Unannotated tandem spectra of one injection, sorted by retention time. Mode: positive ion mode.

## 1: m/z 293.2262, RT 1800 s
strong (>30%): 221.1580 236.1673 250.2195
medium (5-30%): 275.1835 164.1374 138.0804 276.2813 178.0466 124.1037 237.0695 153.1113 223.1796 251.1332 209.0706

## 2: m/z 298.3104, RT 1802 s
strong (>30%): 280.1834 281.1836
medium (5-30%): 262.2254 263.2579 220.8552 256.1348 245.2377 239.2626
weak (<5%): 253.0467 252.1434 199.0331 238.2999 226.1242 182.0463

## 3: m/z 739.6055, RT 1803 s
strong (>30%): 680.4343 681.4854 721.3823 703.5924 455.2532
medium (5-30%): 722.4248 641.5658 556.4784 381.2961 399.3080 184.0750 730.2488 303.9901 598.5172

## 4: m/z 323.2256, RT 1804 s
strong (>30%): 305.2498 291.2694
medium (5-30%): 287.2476 263.0991 279.2078 281.1781 306.2337 264.3002 251.1814 277.2385 196.1543 266.3013 267.2652 211.0331

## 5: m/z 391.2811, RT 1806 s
strong (>30%): 148.9637 279.0894 261.1225 113.0935
medium (5-30%): 71.0564 167.0435 373.3314 233.1099 141.1462 289.0536 251.0554
weak (<5%): 350.2686 259.2158 333.1981

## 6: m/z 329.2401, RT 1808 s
strong (>30%): 252.9069 311.1452 250.8871 320.2305
medium (5-30%): 312.1066 255.1343 268.2401 269.1059 293.2222 175.0005 251.8073 187.1094 123.0533 194.9995

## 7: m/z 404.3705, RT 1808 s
strong (>30%): 386.3388 100.1116 330.2453 156.9742 329.2378 160.1701
medium (5-30%): 137.0170 381.1753 99.1214 124.1247 190.9319 294.1902 140.8398 266.3132

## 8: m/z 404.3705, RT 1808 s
strong (>30%): 386.2330 387.2823 341.2897 359.3906
medium (5-30%): 369.2116 346.1516 210.1575 368.3135 345.1856 325.3018 344.2369 292.2012 287.1592 294.2400

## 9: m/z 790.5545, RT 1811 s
strong (>30%): 605.5240
medium (5-30%): 690.4678 184.0011 772.5208 650.4309 731.4862
weak (<5%): 649.5543 184.9499 754.6237 773.5028

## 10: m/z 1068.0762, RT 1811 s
strong (>30%): 112.0752 604.0732 576.0786
weak (<5%): 517.0429 559.0558

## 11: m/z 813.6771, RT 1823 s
strong (>30%): 183.9709 628.5663 795.6780
medium (5-30%): 796.5366 754.5273 755.4741 728.6343 627.5676
weak (<5%): 671.0707 207.9389 726.6013 185.0570 715.6169 753.4647

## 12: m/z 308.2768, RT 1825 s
strong (>30%): 251.2095 236.1288 291.2011 290.1180
medium (5-30%): 250.1037 139.1537 138.1437 235.1615 248.1776 211.1477 179.0910 280.1992 249.0839 281.2512

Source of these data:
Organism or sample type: Mus musculus
Sample: strain: C57BL/6J; material: lung; method: LC-MS/MS lipidomics, HSS T3 column, Velos Orbitrap, positive mode
Study: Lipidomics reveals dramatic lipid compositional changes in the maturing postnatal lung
